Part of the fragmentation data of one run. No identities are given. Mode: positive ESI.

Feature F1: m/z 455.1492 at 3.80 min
m/z | I(rel)
96.8884 | 78
111.9679 | 73
117.0326 | 75
118.0397 | 73
135.0430 | 126
136.0480 | 91
145.0304 | 131
163.0392 | 1000
164.0409 | 78
218.0254 | 67
246.0285 | 85
247.1443 | 69
295.1971 | 73
315.0140 | 72

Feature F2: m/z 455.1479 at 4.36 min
m/z | I(rel)
117.0354 | 139
130.1574 | 49
135.0452 | 148
145.0287 | 251
152.0844 | 48
163.0401 | 1000
164.0431 | 159
182.0554 | 54
182.0930 | 53
220.0018 | 46
288.1171 | 59
307.0776 | 55
325.1010 | 184
329.3349 | 49

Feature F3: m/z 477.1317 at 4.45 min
m/z | I(rel)
127.0404 | 48
163.0385 | 135
164.0432 | 46
167.0338 | 59
219.9927 | 32
225.0636 | 30
237.0071 | 38
255.0231 | 64
273.0313 | 43
303.0934 | 43
347.0716 | 251
348.0784 | 98
365.4006 | 31
477.1351 | 1000

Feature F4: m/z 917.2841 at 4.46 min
m/z | I(rel)
263.1169 | 258
264.1207 | 208
289.1008 | 191
300.7521 | 182
325.0935 | 202
347.1297 | 179
359.1389 | 284
453.9525 | 223
463.1464 | 1000
464.1382 | 202
465.1567 | 246
477.1388 | 331
565.9514 | 232
677.9738 | 411

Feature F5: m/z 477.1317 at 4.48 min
m/z | I(rel)
123.9634 | 37
145.0289 | 29
146.0364 | 29
153.0501 | 54
163.0371 | 157
164.0437 | 29
237.0031 | 30
297.0942 | 42
347.0738 | 324
348.0826 | 33
349.0613 | 40
349.0860 | 41
382.0564 | 36
477.1372 | 1000

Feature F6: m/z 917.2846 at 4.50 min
m/z | I(rel)
286.0495 | 206
333.0774 | 336
386.8716 | 202
387.1249 | 231
431.9545 | 256
463.1484 | 1000
464.1514 | 281
477.1315 | 300
540.9643 | 231
544.1353 | 227
565.9582 | 401
609.1140 | 253
677.9659 | 827
790.0006 | 498

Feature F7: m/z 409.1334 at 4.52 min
m/z | I(rel)
180.0652 | 200
181.0772 | 272
182.0808 | 187
209.0719 | 190
256.1014 | 190
261.0656 | 212
261.1046 | 194
287.0829 | 204
289.0614 | 254
289.0984 | 386
303.1145 | 224
359.1016 | 192
381.1454 | 725
391.1290 | 1000

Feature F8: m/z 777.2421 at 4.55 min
m/z | I(rel)
147.0453 | 252
165.0546 | 271
175.0392 | 351
207.0664 | 908
208.0663 | 217
289.0616 | 224
321.0869 | 200
359.0993 | 341
360.0966 | 178
369.1255 | 160
377.1145 | 442
391.1282 | 1000
409.1402 | 845
410.1440 | 235

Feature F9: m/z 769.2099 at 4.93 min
m/z | I(rel)
173.0206 | 608
248.0495 | 177
285.0645 | 362
299.0789 | 195
317.1014 | 200
329.0535 | 484
347.1393 | 312
361.0774 | 1000
362.0873 | 298
391.1271 | 287
392.1240 | 227
399.0941 | 392
431.1258 | 257
769.2197 | 615

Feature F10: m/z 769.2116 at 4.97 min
m/z | I(rel)
141.0522 | 204
173.0182 | 231
174.0217 | 146
177.0591 | 210
211.0963 | 262
299.0786 | 304
329.0550 | 225
361.0807 | 1000
381.0884 | 183
391.1212 | 240
392.1197 | 162
396.0488 | 123
399.0945 | 154
431.1199 | 208

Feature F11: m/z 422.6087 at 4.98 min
m/z | I(rel)
149.0246 | 186
226.0751 | 264
263.0767 | 172
289.0628 | 236
303.1113 | 212
331.1044 | 206
347.1039 | 201
357.0891 | 212
375.0970 | 790
379.1357 | 324
389.1133 | 221
393.1086 | 304
397.1397 | 1000
407.1252 | 431

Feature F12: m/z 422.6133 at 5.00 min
m/z | I(rel)
177.0572 | 211
181.0830 | 138
207.0867 | 126
208.0617 | 130
209.0756 | 165
287.0782 | 172
290.0642 | 127
321.0783 | 153
322.0995 | 198
361.1149 | 132
375.0992 | 434
379.1252 | 578
397.1403 | 1000
407.1234 | 605

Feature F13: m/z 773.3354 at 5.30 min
m/z | I(rel)
141.0564 | 407
151.0852 | 70
155.0093 | 62
165.0552 | 202
179.0675 | 170
211.0974 | 1000
212.1010 | 137
222.1337 | 81
225.1236 | 74
268.1547 | 107
310.1509 | 64
391.1745 | 75
401.2058 | 76
541.2506 | 112

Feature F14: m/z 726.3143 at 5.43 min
m/z | I(rel)
182.0802 | 187
208.0970 | 103
235.1073 | 110
252.0862 | 136
253.1196 | 103
254.1042 | 172
296.9744 | 97
297.1109 | 271
298.0927 | 1000
299.0986 | 300
312.1122 | 138
337.1315 | 95
339.0198 | 93
576.9668 | 157

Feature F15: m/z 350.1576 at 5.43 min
m/z | I(rel)
144.0798 | 82
235.1201 | 75
247.1244 | 110
249.0942 | 55
251.1197 | 62
263.1542 | 84
273.1378 | 77
274.1439 | 65
275.1232 | 81
290.1436 | 95
319.1455 | 57
326.1509 | 48
341.1581 | 209
350.1617 | 1000

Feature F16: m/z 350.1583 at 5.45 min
m/z | I(rel)
144.0824 | 45
196.0992 | 27
247.1244 | 57
248.1297 | 29
265.1283 | 34
273.1418 | 46
274.1502 | 66
283.1301 | 40
290.1417 | 32
311.1464 | 28
319.1375 | 42
341.1541 | 103
341.6586 | 51
350.1629 | 1000

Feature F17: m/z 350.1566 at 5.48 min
m/z | I(rel)
144.0811 | 1000
163.0732 | 373
235.1210 | 526
248.1219 | 380
250.1382 | 673
274.1504 | 393
291.1166 | 466
297.1493 | 626
298.1416 | 407
299.1575 | 407
319.1391 | 520
320.1563 | 500
327.6826 | 380
341.1573 | 653

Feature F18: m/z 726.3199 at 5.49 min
m/z | I(rel)
97.0275 | 87
170.8652 | 89
182.0841 | 153
279.1057 | 110
281.0834 | 167
297.1081 | 401
298.0927 | 1000
299.0920 | 155
308.1456 | 92
312.1145 | 263
313.1018 | 99
395.7935 | 98
573.0723 | 96
726.3134 | 98

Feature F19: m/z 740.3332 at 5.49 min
m/z | I(rel)
130.0493 | 249
133.0616 | 110
164.0747 | 273
182.0818 | 283
196.0993 | 251
211.1015 | 148
259.1097 | 103
295.0089 | 110
311.1216 | 631
312.1086 | 1000
313.1119 | 165
314.1146 | 103
326.1303 | 170
466.8111 | 129

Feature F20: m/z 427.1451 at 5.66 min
m/z | I(rel)
165.0506 | 318
181.0724 | 447
199.0896 | 388
233.0742 | 557
235.0852 | 292
261.0695 | 318
289.0601 | 1000
289.0960 | 308
290.0978 | 237
321.0855 | 374
359.1000 | 428
377.1123 | 439
391.1245 | 813
392.1333 | 312

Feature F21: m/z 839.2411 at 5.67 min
m/z | I(rel)
235.1135 | 78
262.0757 | 52
279.0981 | 303
329.1214 | 49
367.1566 | 49
387.1294 | 156
388.1351 | 77
409.1417 | 109
428.1709 | 53
431.1197 | 1000
432.1242 | 337
454.1308 | 49
465.0988 | 59
546.2311 | 50

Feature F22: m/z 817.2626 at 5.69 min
m/z | I(rel)
359.1026 | 38
363.1346 | 140
364.1365 | 33
377.1136 | 40
381.1452 | 358
382.1488 | 76
391.1292 | 65
409.1401 | 1000
410.1436 | 245
411.1422 | 31

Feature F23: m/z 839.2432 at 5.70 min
m/z | I(rel)
363.0724 | 34
387.1297 | 142
388.1459 | 43
409.1358 | 83
410.1328 | 48
431.1214 | 1000
432.1238 | 339
433.1236 | 40

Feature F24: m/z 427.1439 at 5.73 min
m/z | I(rel)
180.0671 | 327
181.0770 | 848
235.0921 | 397
245.1080 | 309
261.0669 | 432
263.0850 | 292
289.0616 | 1000
289.0980 | 346
293.0926 | 340
321.0866 | 414
359.1042 | 428
377.1108 | 337
391.1316 | 652
392.1304 | 325

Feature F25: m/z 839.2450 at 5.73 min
m/z | I(rel)
205.0380 | 53
209.0719 | 66
224.0676 | 68
253.7839 | 60
317.0837 | 55
334.7894 | 58
387.1300 | 168
409.1420 | 75
410.1473 | 62
423.1316 | 56
430.9956 | 85
431.1184 | 1000
432.1270 | 344
513.5057 | 59

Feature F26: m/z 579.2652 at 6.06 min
m/z | I(rel)
109.0670 | 134
133.0672 | 212
155.0481 | 116
162.0880 | 174
178.0863 | 206
179.0680 | 132
182.0832 | 138
193.0856 | 648
194.0845 | 118
208.0979 | 262
222.1097 | 209
240.1234 | 1000
241.1259 | 391
322.1394 | 137

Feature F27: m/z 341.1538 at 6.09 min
m/z | I(rel)
178.0945 | 111
197.1036 | 153
242.0548 | 115
244.0499 | 111
245.1207 | 111
247.1229 | 113
273.1373 | 598
274.1447 | 572
275.1528 | 149
299.1252 | 192
301.9095 | 111
325.1437 | 202
333.1208 | 113
341.1581 | 1000

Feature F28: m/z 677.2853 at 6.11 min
m/z | I(rel)
179.0696 | 176
190.0839 | 170
222.0747 | 203
240.1187 | 164
252.0861 | 681
272.1517 | 317
293.1127 | 203
336.1533 | 284
353.1856 | 1000
354.1883 | 404
412.1510 | 172
443.1820 | 263
515.2346 | 598
516.2417 | 203

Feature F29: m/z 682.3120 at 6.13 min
m/z | I(rel)
112.1143 | 193
164.0753 | 138
180.1053 | 134
182.0791 | 140
190.0858 | 309
204.0640 | 113
222.0754 | 243
252.0333 | 108
252.0864 | 1000
254.0994 | 468
266.1002 | 193
307.1922 | 121
469.8471 | 102
587.0878 | 104

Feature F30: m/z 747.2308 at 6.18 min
m/z | I(rel)
145.0296 | 411
177.0553 | 454
227.0823 | 158
289.0573 | 164
307.0715 | 233
321.0876 | 231
339.1018 | 177
359.1052 | 434
363.1359 | 221
377.1138 | 528
391.1289 | 799
392.1340 | 239
409.1381 | 1000
410.1406 | 300

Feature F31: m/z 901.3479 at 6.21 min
m/z | I(rel)
165.0558 | 194
208.0943 | 239
289.0610 | 176
308.0720 | 181
339.0963 | 179
359.1008 | 179
360.1028 | 171
377.1170 | 882
378.1181 | 227
391.1281 | 806
409.1400 | 1000
410.1464 | 323
739.3058 | 496
740.3013 | 207

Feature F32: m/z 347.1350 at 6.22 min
m/z | I(rel)
166.8409 | 95
182.0863 | 240
192.0193 | 91
235.9318 | 118
257.1067 | 104
259.1227 | 165
259.7731 | 89
272.0939 | 89
287.1329 | 131
296.1172 | 181
302.8716 | 89
304.8040 | 93
317.1153 | 231
347.1372 | 1000

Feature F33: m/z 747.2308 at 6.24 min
m/z | I(rel)
177.0544 | 660
180.1027 | 205
181.0748 | 178
209.0690 | 185
226.0779 | 257
289.0648 | 185
359.1012 | 356
360.1098 | 196
363.1302 | 396
377.1118 | 624
391.1293 | 644
392.1337 | 363
409.1380 | 1000
571.1965 | 212

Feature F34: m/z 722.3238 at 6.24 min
m/z | I(rel)
130.0493 | 285
164.0708 | 511
178.0883 | 78
257.1397 | 80
294.0982 | 1000
295.0987 | 163
296.0981 | 80
296.1222 | 140
298.1331 | 92
308.1694 | 75
325.1400 | 95
327.1312 | 97
351.1525 | 128
722.3292 | 95

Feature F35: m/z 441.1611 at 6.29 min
m/z | I(rel)
151.0351 | 190
165.0546 | 1000
167.0723 | 176
180.0673 | 452
197.0814 | 176
235.0860 | 260
259.0840 | 192
285.1016 | 252
289.0594 | 703
289.0976 | 195
313.0979 | 255
321.0923 | 190
359.0968 | 233
391.1260 | 195

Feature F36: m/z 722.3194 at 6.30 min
m/z | I(rel)
164.0716 | 490
165.0759 | 62
178.0830 | 78
209.0850 | 75
254.1364 | 63
262.9621 | 69
293.1692 | 75
294.0982 | 1000
295.0997 | 166
298.0871 | 73
298.1318 | 81
308.1149 | 103
334.1452 | 63
351.1593 | 201

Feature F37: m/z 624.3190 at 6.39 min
m/z | I(rel)
144.0789 | 170
151.0575 | 143
165.0768 | 168
166.0546 | 151
166.0867 | 663
180.1054 | 172
196.0973 | 1000
197.1007 | 164
211.1013 | 212
254.0997 | 168
254.1301 | 356
326.1360 | 256
401.2084 | 222
416.2041 | 149

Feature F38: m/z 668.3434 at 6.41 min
m/z | I(rel)
164.0735 | 89
166.0898 | 57
195.0095 | 56
208.0974 | 69
210.1116 | 121
236.0958 | 59
240.1231 | 1000
241.1271 | 113
266.1016 | 86
267.1060 | 76
322.1396 | 61
323.2014 | 58
346.0847 | 57
466.2047 | 58

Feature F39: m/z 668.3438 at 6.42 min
m/z | I(rel)
120.0984 | 69
151.0820 | 70
164.0697 | 70
210.1117 | 101
211.1100 | 74
232.0805 | 74
240.0431 | 74
240.1224 | 1000
241.1264 | 161
252.0808 | 104
266.1000 | 123
302.0410 | 69
306.1120 | 73
372.6996 | 71

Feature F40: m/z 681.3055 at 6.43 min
m/z | I(rel)
164.0675 | 176
190.0829 | 128
233.9429 | 126
247.1221 | 160
252.0855 | 1000
253.0877 | 180
254.1025 | 521
255.1056 | 164
268.1203 | 239
284.1246 | 203
309.1523 | 131
421.1808 | 167
459.2022 | 137
649.2883 | 162

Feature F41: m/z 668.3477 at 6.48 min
m/z | I(rel)
150.0635 | 91
156.0938 | 86
166.0859 | 175
195.0128 | 169
210.1143 | 162
238.1110 | 94
240.1241 | 1000
241.1290 | 292
266.1128 | 89
272.1419 | 91
309.1463 | 141
409.1526 | 113
425.0369 | 94
436.2835 | 117

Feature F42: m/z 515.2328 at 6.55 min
m/z | I(rel)
144.0812 | 109
194.0954 | 86
281.1280 | 427
282.1308 | 95
291.1156 | 114
303.1445 | 84
306.1357 | 102
323.1396 | 96
335.1756 | 105
353.1855 | 1000
354.1867 | 256
443.1811 | 86
444.1851 | 144
515.2306 | 97

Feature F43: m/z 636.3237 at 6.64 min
m/z | I(rel)
164.0703 | 131
165.0769 | 82
208.0500 | 81
208.0966 | 1000
236.0878 | 74
236.1317 | 93
240.1232 | 123
296.0316 | 71
327.0989 | 76
351.1683 | 97
362.8938 | 81
495.1227 | 71
545.2174 | 82
570.9345 | 76

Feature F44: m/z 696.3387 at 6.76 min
m/z | I(rel)
109.1009 | 115
167.0850 | 117
206.0851 | 117
222.0762 | 166
227.1163 | 122
240.1168 | 186
266.1024 | 469
268.1188 | 1000
269.1226 | 126
279.0876 | 117
282.1042 | 200
294.0919 | 522
339.1730 | 124
632.2619 | 117

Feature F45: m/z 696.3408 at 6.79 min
m/z | I(rel)
152.0646 | 116
196.0930 | 142
222.0764 | 221
232.0986 | 156
266.1062 | 231
267.1015 | 134
268.1171 | 1000
269.1199 | 270
269.1520 | 114
270.0579 | 172
281.1180 | 112
294.0960 | 448
304.8630 | 114
337.1375 | 272

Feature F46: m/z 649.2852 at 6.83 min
m/z | I(rel)
181.0764 | 284
207.9266 | 139
212.0993 | 209
222.0778 | 288
237.0950 | 119
243.1220 | 149
249.1442 | 145
250.1002 | 194
250.1247 | 136
252.0851 | 1000
254.1022 | 218
266.1043 | 252
310.1544 | 126
560.5059 | 124

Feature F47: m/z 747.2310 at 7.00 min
m/z | I(rel)
165.0578 | 144
209.0711 | 105
321.0888 | 122
339.0943 | 190
359.1042 | 318
360.0959 | 132
377.1142 | 388
378.1121 | 132
391.1293 | 608
392.1292 | 299
409.1403 | 1000
410.1427 | 319
411.1487 | 108
747.2382 | 258

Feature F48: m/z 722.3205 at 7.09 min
m/z | I(rel)
152.0696 | 209
164.0721 | 178
178.0865 | 299
180.1003 | 294
223.1429 | 199
240.1177 | 212
294.0966 | 402
295.0956 | 183
308.1125 | 1000
309.1182 | 375
322.1401 | 214
326.1195 | 192
351.1531 | 995
352.1567 | 247

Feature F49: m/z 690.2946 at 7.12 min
m/z | I(rel)
164.0713 | 558
166.0846 | 196
178.0872 | 152
223.1437 | 165
250.1042 | 131
282.0995 | 109
294.0979 | 1000
295.0989 | 205
296.1123 | 220
297.1198 | 150
307.1673 | 283
308.1119 | 424
309.1191 | 170
351.1571 | 132

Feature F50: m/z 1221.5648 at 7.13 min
m/z | I(rel)
179.0724 | 159
211.0967 | 1000
212.0986 | 108
243.1208 | 160
254.1357 | 119
272.1506 | 280
579.2628 | 133
580.2770 | 131
611.2946 | 687
612.2917 | 386
613.3064 | 94
643.3173 | 153
644.3257 | 136
645.3194 | 101

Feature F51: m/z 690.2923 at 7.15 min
m/z | I(rel)
164.0710 | 677
165.0727 | 375
178.0868 | 433
223.1382 | 260
250.1089 | 193
277.1227 | 134
294.0957 | 1000
295.1040 | 348
296.1087 | 150
307.1652 | 152
308.1141 | 531
309.1168 | 175
351.1550 | 399
381.1862 | 253

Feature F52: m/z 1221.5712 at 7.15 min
m/z | I(rel)
125.1275 | 137
141.0614 | 116
179.0690 | 144
211.0970 | 714
212.1046 | 200
243.1244 | 255
272.1462 | 232
580.2742 | 155
611.2973 | 1000
612.2847 | 474
613.3076 | 148
643.3259 | 238
644.3119 | 221
647.8422 | 120

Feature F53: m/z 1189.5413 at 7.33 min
m/z | I(rel)
179.0692 | 259
211.0929 | 451
240.1250 | 157
254.1344 | 271
272.1479 | 416
273.1675 | 104
319.9644 | 99
352.1579 | 99
465.7322 | 108
579.2741 | 106
602.2441 | 164
611.2972 | 1000
611.3891 | 101
612.2953 | 168

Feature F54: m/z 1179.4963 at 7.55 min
m/z | I(rel)
101.1119 | 72
121.8605 | 69
230.0844 | 179
276.1126 | 81
438.7063 | 72
459.2455 | 125
551.2240 | 123
569.2282 | 245
583.2452 | 115
601.2527 | 1000
602.2571 | 496
603.2599 | 154
604.2585 | 71
953.8222 | 94

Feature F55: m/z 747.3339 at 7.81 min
m/z | I(rel)
118.0352 | 111
144.0777 | 156
146.0608 | 258
164.0733 | 102
188.0698 | 1000
189.0730 | 158
211.0948 | 94
248.1304 | 94
317.1294 | 107
351.1331 | 211
377.1156 | 96
380.6915 | 98
499.1874 | 109
731.2573 | 111

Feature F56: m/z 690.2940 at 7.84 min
m/z | I(rel)
144.0794 | 95
146.0604 | 101
152.0712 | 141
153.0774 | 94
166.0865 | 87
178.0862 | 225
223.1459 | 174
264.1232 | 107
297.1166 | 126
307.1629 | 255
308.1134 | 1000
309.1162 | 191
351.1538 | 232
352.1495 | 114

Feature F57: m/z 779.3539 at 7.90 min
m/z | I(rel)
130.0641 | 84
132.8251 | 84
146.0552 | 251
164.0717 | 157
170.0620 | 190
172.9840 | 77
188.0702 | 1000
189.0727 | 231
237.0979 | 85
317.1223 | 79
350.1693 | 82
351.1372 | 262
400.4791 | 92
400.8496 | 100

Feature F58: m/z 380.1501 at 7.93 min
m/z | I(rel)
117.0700 | 215
143.0747 | 143
144.0110 | 158
144.0822 | 1000
145.0858 | 247
263.0941 | 106
279.1073 | 126
302.1204 | 111
324.1548 | 102
340.1284 | 172
348.1521 | 106
372.1435 | 477
376.1501 | 100
377.1147 | 152

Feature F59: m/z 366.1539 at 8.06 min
m/z | I(rel)
103.0573 | 95
116.8512 | 110
129.1602 | 114
135.8448 | 112
143.0764 | 184
144.0816 | 1000
145.0856 | 321
261.1095 | 106
264.1187 | 97
265.1024 | 143
279.1162 | 367
314.1288 | 171
339.8962 | 99
359.0998 | 112

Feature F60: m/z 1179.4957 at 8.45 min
m/z | I(rel)
156.9879 | 81
205.8255 | 78
230.0765 | 344
231.0879 | 140
262.1002 | 90
478.2431 | 92
569.2200 | 224
570.2256 | 93
592.6664 | 74
601.2516 | 1000
602.2502 | 371
603.2568 | 133
628.2057 | 78
837.8702 | 73

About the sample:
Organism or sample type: Psychotria acuminata
Mass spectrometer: impact
Preparation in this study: Plant extracts analysed at 10x, 20x or 100x dilution by LC-MS/MS on a Bruker impact QTOF.
Dose: 100x dilution
Material: plant extract
Dataset: Psychotria Plant Extracts
Keywords: Psychotria, Plant
